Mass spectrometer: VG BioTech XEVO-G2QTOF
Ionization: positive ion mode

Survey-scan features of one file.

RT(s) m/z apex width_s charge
130 96.960 1.7e2 2 -
130 291.947 1.6e2 3 -
130 201.954 1.7e2 8 -
131 184.986 1.8e2 6 -
131 89.507 1.7e2 3 -
131 328.199 1.4e2 1 -
131 188.958 1.2e2 3 -
132 232.100 1.4e2 2 -
132 158.006 2.7e2 4 -
132 413.189 1.7e2 3 -
132 139.038 1.5e2 7 -
133 250.128 3.8e2 2 -
133 130.007 1.9e2 5 -
133 153.137 1.8e2 6 -
133 166.087 1.7e2 6 -
133 111.983 1.6e2 5 -
133 110.016 1.6e2 3 -
134 182.984 3.7e2 17 -
134 250.131 2.3e2 3 -
134 125.064 2.0e2 7 -
134 193.071 1.9e2 7 -
134 138.052 2.7e2 3 -
134 123.049 1.4e2 5 -
135 153.131 1.9e2 3 -
136 131.052 2.7e2 5 -
136 149.931 1.5e2 8 -
136 192.062 3.2e2 3 -
136 209.093 2.7e2 4 -
136 147.929 2.0e2 9 -
136 398.174 1.6e2 5 -
138 192.067 3.2e2 5 -
138 103.052 1.8e2 4 -
138 145.929 1.2e2 8 -
138 190.956 1.2e2 4 -
138 148.060 1.2e2 6 -
139 112.018 1.5e2 4 -
139 147.028 2.5e2 7 -
139 89.507 1.3e2 4 -
139 129.052 2.4e2 4 -
139 154.121 1.3e2 3 -
139 168.068 1.2e2 4 -
140 188.037 2.9e2 3 -
140 129.055 2.5e2 6 -
140 98.987 2.0e2 5 -
140 308.088 1.5e2 2 -
140 199.989 1.4e2 6 -
140 154.985 1.4e2 3 -
140 603.229 1.3e2 3 -
141 130.052 1.3e2 6 -
141 98.984 2.2e2 1 -
141 126.036 1.3e2 2 -
142 418.170 1.7e2 3 -
142 148.061 1.4e2 1 -
142 221.093 3.7e2 2 -
142 199.988 2.6e2 3 -
142 291.950 2.5e2 1 -
142 159.959 1.7e2 2 -
142 102.012 1.2e2 5 -
142 221.090 3.6e2 4 -
142 227.103 1.7e2 3 -
142 111.987 1.5e2 2 -
143 139.007 1.6e2 3 -
143 130.011 1.3e2 4 -
143 113.964 3.6e2 10 -
143 147.031 1.5e2 1 -
143 202.956 1.8e2 5 -
143 619.245 1.7e2 2 -
143 111.982 1.6e2 4 -
143 182.963 1.3e2 3 -
143 96.963 1.2e2 6 -
144 308.090 1.8e2 2 -
144 137.988 1.3e2 10 -
144 221.100 1.2e2 2 -
144 138.999 2.4e2 5 -
144 154.990 2.3e2 8 -
144 89.507 2.0e2 5 -
144 619.257 1.7e2 2 -
144 147.929 1.5e2 5 -
145 250.128 3.8e2 6 -
145 184.098 3.2e2 3 -
145 371.090 1.8e2 5 -
145 258.079 1.3e2 4 -
145 182.989 2.5e2 3 -
145 371.096 2.3e2 5 -
147 373.116 2.1e2 3 -
148 139.036 1.7e2 5 -
148 199.985 3.0e2 2 -
148 355.104 2.7e2 9 -
148 159.965 1.6e2 9 -
149 186.114 2.2e2 6 -
149 98.983 1.6e2 5 -
149 253.151 1.3e2 6 -
149 112.017 2.0e2 2 -
149 353.088 1.9e2 6 -
149 139.003 2.4e2 11 -
149 96.960 2.2e2 7 -
150 114.973 1.6e2 2 -
150 195.994 1.3e2 3 -
150 157.083 1.2e2 3 -
150 147.044 1.9e2 4 -
150 199.991 1.6e2 6 -
150 113.058 1.6e2 8 -
150 130.008 1.5e2 3 -
151 141.955 3.0e2 3 -
151 159.962 2.0e2 5 -
151 153.089 1.4e2 3 -
152 218.117 1.6e2 2 -
152 154.991 3.2e2 2 -
152 188.958 1.2e2 3 -
153 190.960 1.4e2 2 -
153 137.056 1.7e2 1 -
153 153.051 1.2e2 3 -
153 156.966 2.4e2 4 -
153 127.073 1.2e2 4 -
154 129.016 3.2e2 5 -
154 130.008 2.1e2 4 -
154 171.990 1.9e2 1 -
154 153.128 1.4e2 4 -
154 139.038 1.9e2 4 -
154 201.956 1.5e2 4 -
154 154.988 3.2e2 4 -
154 335.107 2.7e2 3 -
154 342.214 1.2e2 3 -
156 168.065 2.7e2 2 -
156 148.060 1.2e2 4 -
156 157.015 1.2e2 3 -
156 111.985 2.2e2 2 -
157 159.964 1.3e2 3 -
157 266.169 1.3e2 3 -
157 98.986 1.6e2 1 -
157 190.959 1.7e2 1 -
157 199.987 2.7e2 8 -
157 484.201 1.7e2 2 -
157 102.013 1.6e2 2 -
158 171.993 3.9e2 5 -
158 115.076 1.5e2 5 -
158 127.074 1.5e2 1 -
158 182.960 1.4e2 2 -
158 242.984 2.1e2 2 -
158 474.109 2.1e2 2 -
158 153.129 1.7e2 2 -
158 98.984 1.2e2 2 -
159 723.171 1.9e2 5 -
159 169.088 1.7e2 4 -
159 164.042 1.6e2 2 -
159 137.058 1.4e2 5 -
159 355.081 1.2e2 2 -
160 238.107 3.5e2 3 -
160 499.128 2.5e2 5 -
160 308.092 1.4e2 2 -
160 469.140 1.2e2 5 -
160 242.140 3.1e2 3 -
160 804.143 2.8e2 5 1
160 747.149 1.9e2 3 -
160 518.137 1.5e2 3 -
160 711.186 1.3e2 4 -
161 129.021 3.1e2 4 -
161 154.991 2.4e2 5 -
161 723.196 1.8e2 6 -
161 249.131 1.8e2 4 -
161 142.087 1.6e2 2 -
161 724.217 1.5e2 7 -
161 801.140 1.5e2 4 -
161 721.169 1.5e2 4 -
161 762.110 1.4e2 4 -
161 499.137 1.3e2 6 -
161 251.140 3.2e2 7 -
161 323.053 2.7e2 4 -
161 531.106 1.8e2 7 -
161 745.149 1.7e2 6 -
161 147.029 1.5e2 3 -
162 169.972 2.0e2 6 -
163 288.120 1.9e2 5 -
163 182.986 3.5e2 16 -
163 147.045 2.1e2 5 -
163 531.117 1.4e2 5 -
163 724.183 2.1e2 6 1
163 449.194 1.3e2 4 -
165 659.159 2.4e2 7 -
165 251.145 2.3e2 8 -
165 808.132 2.2e2 3 -
165 127.078 1.7e2 3 -
165 159.960 1.4e2 4 -
166 199.988 2.7e2 5 -
166 159.968 1.5e2 5 -
166 298.205 2.8e2 5 -
166 710.180 2.5e2 6 -
166 296.189 2.3e2 2 -
166 718.110 1.3e2 3 -
166 661.176 2.7e2 7 -
166 186.149 2.0e2 2 -
167 149.931 1.8e2 4 -
167 112.019 1.4e2 6 -
167 156.967 1.2e2 8 -
167 251.134 1.9e2 5 -
167 130.011 1.2e2 4 -
167 402.573 2.0e2 2 -
168 192.065 2.3e2 3 -
168 801.116 1.2e2 5 -
168 129.018 3.2e2 13 -
168 209.091 2.1e2 3 -
168 127.077 1.6e2 5 -
169 111.022 3.3e2 3 -
169 159.092 1.5e2 3 -
169 162.054 1.4e2 2 -
169 146.059 3.2e2 2 1
169 693.162 1.7e2 5 -
169 184.987 1.5e2 3 -
169 157.014 1.4e2 10 -
169 89.507 1.4e2 3 -
169 221.092 1.3e2 2 -
169 402.075 1.2e2 3 -
169 181.085 4.0e2 3 -
169 199.990 1.8e2 6 -
170 413.145 3.1e2 4 -
170 337.094 1.6e2 3 -
170 708.163 1.7e2 6 -
170 242.983 1.6e2 5 -
171 659.148 2.9e2 5 -
171 189.069 2.1e2 2 -
171 447.113 2.0e2 3 -
171 726.217 1.6e2 6 -
171 251.145 1.2e2 4 -
171 154.988 2.2e2 9 -
171 708.211 1.7e2 7 -
171 174.092 1.5e2 5 -
172 529.092 1.8e2 5 -
172 723.191 1.6e2 4 -
172 747.149 1.5e2 6 -
172 675.159 1.5e2 4 -
172 745.123 1.5e2 6 -
172 739.164 1.4e2 4 -
172 182.962 1.3e2 5 -
172 676.169 1.8e2 5 -
172 487.133 1.8e2 7 -
172 159.965 1.6e2 11 -
172 110.521 1.5e2 5 -
172 153.089 1.4e2 4 -
174 691.159 2.5e2 7 -
174 190.090 1.9e2 7 -
174 142.084 1.9e2 6 -
174 724.216 1.6e2 5 -
174 721.139 1.3e2 5 -
174 311.075 1.2e2 5 -
175 487.120 3.2e2 6 1
175 341.067 2.0e2 4 -
175 112.016 1.3e2 6 -
175 111.984 1.2e2 12 -
175 693.192 2.6e2 3 -
175 531.111 2.5e2 6 -
175 723.169 2.2e2 5 1
175 138.999 1.6e2 6 -
176 660.156 3.4e2 6 -
176 691.197 3.2e2 3 -
176 773.227 1.8e2 5 -
176 529.108 1.4e2 3 -
176 295.060 3.2e2 2 -
176 774.214 2.8e2 4 -
176 466.106 1.7e2 4 -
177 662.162 1.4e2 4 -
177 724.205 1.2e2 4 -
177 305.064 3.1e2 2 -
178 113.964 2.7e2 13 -
178 234.133 2.4e2 4 -
178 156.963 2.0e2 2 -
178 147.932 1.8e2 4 -
178 370.084 1.7e2 2 -
178 726.219 1.5e2 4 -
178 165.091 1.4e2 4 -
178 370.092 2.6e2 4 -
178 396.127 1.9e2 3 -
178 169.084 1.8e2 2 -
178 326.198 1.8e2 2 -
178 706.155 1.8e2 2 -
178 319.084 1.7e2 3 -
178 139.042 1.6e2 2 -
178 135.044 1.5e2 2 -
178 467.120 1.4e2 4 -
179 139.037 2.0e2 4 -
179 96.962 2.0e2 3 -
179 371.098 1.8e2 2 -
179 157.049 1.6e2 4 -
179 370.114 1.6e2 2 -
179 387.099 1.3e2 1 -
179 188.957 1.5e2 9 -
179 327.108 2.7e2 2 -
179 661.167 1.5e2 2 -
180 449.038 2.4e2 3 -
180 516.133 1.4e2 2 -
180 341.139 1.2e2 2 -
180 182.961 1.2e2 2 -
180 674.152 3.5e2 6 1
180 202.952 2.7e2 5 -
180 199.988 2.3e2 4 -
180 295.066 1.7e2 4 -
180 190.955 1.2e2 9 -
180 613.179 1.9e2 1 -
180 171.992 3.2e2 15 -
180 387.205 1.2e2 2 -
181 692.183 1.9e2 3 -
181 347.120 1.7e2 4 -
181 153.126 1.6e2 2 -
181 660.166 3.3e2 4 -
181 130.007 2.4e2 3 -
181 89.509 1.4e2 6 -
181 148.060 1.4e2 10 -
181 141.960 3.3e2 4 -
181 130.160 2.6e2 4 -
181 171.989 2.2e2 5 -
181 660.192 1.4e2 4 -
181 365.133 1.3e2 4 -
183 130.157 3.9e2 4 -
183 658.156 3.6e2 12 -
183 236.074 1.6e2 3 -
183 112.018 1.6e2 3 -
183 127.076 1.5e2 4 -
183 265.151 2.6e2 7 -
183 134.036 2.4e2 4 -
184 761.095 2.6e2 8 -
184 190.044 2.3e2 6 -
185 157.049 3.1e2 9 -
185 129.056 2.6e2 10 -
185 374.071 2.0e2 8 -
185 912.200 1.7e2 4 -
186 395.052 3.1e2 8 -
186 382.063 2.6e2 7 -
186 325.094 2.1e2 6 -
186 723.169 1.5e2 9 -
186 585.573 1.5e2 9 -
186 599.079 1.5e2 5 -
186 149.928 1.2e2 10 -
186 731.166 1.2e2 8 -
187 153.093 2.7e2 7 -
187 408.016 2.4e2 10 -
187 335.069 2.3e2 9 -
187 111.044 2.0e2 5 -
187 585.565 1.7e2 8 -
187 395.071 1.5e2 4 -
187 369.082 1.4e2 4 -
187 175.061 1.4e2 8 -
188 449.040 2.8e2 6 1
188 454.031 2.5e2 7 -
188 852.111 2.2e2 8 -
188 374.082 1.2e2 10 -
189 238.057 2.1e2 5 -
189 150.033 1.5e2 6 -
191 246.039 1.6e2 5 -
191 517.131 1.3e2 9 -
192 199.988 2.4e2 22 -
192 177.053 2.2e2 6 -
192 288.013 1.4e2 3 -
192 594.248 2.6e2 6 -
192 692.171 1.5e2 6 -
192 238.051 1.4e2 3 -
192 184.986 1.4e2 3 -
193 449.030 1.7e2 3 -
193 159.962 1.4e2 3 -
193 128.952 3.9e2 2 -
193 130.008 1.8e2 6 -
193 674.139 1.7e2 3 -
193 147.930 1.6e2 3 -
193 440.146 1.4e2 3 -
193 113.096 1.4e2 4 -
193 149.929 1.5e2 9 -
194 141.960 2.7e2 8 -
194 111.984 1.4e2 4 -
194 595.250 1.3e2 2 -
194 127.075 3.5e2 8 -
194 470.223 1.7e2 4 -
195 707.191 2.1e2 4 -
195 139.000 1.2e2 10 -
195 112.017 1.9e2 13 -
195 89.505 1.7e2 4 -
195 242.980 1.4e2 10 -
196 130.004 1.8e2 4 -
196 167.107 1.6e2 10 -
196 354.098 3.4e2 4 -
196 96.961 1.5e2 5 -
197 129.019 2.5e2 7 -
197 171.149 2.2e2 6 -
197 709.200 1.9e2 4 -
197 325.137 3.6e2 5 -
197 354.086 1.9e2 4 -
197 472.228 1.6e2 4 -
199 294.116 2.1e2 3 -
199 182.961 1.7e2 3 -
199 242.980 1.4e2 10 -
200 147.044 3.0e2 4 -
200 709.188 2.0e2 1 -
200 705.166 1.5e2 4 -
200 147.928 1.3e2 10 -
200 188.955 1.3e2 4 -
200 141.956 2.6e2 8 -
200 143.041 1.2e2 5 -
200 171.993 3.1e2 14 -
200 182.081 1.6e2 5 -
200 692.162 1.4e2 5 -
200 144.080 1.3e2 3 -
200 98.513 1.2e2 5 -
201 171.102 1.9e2 4 -
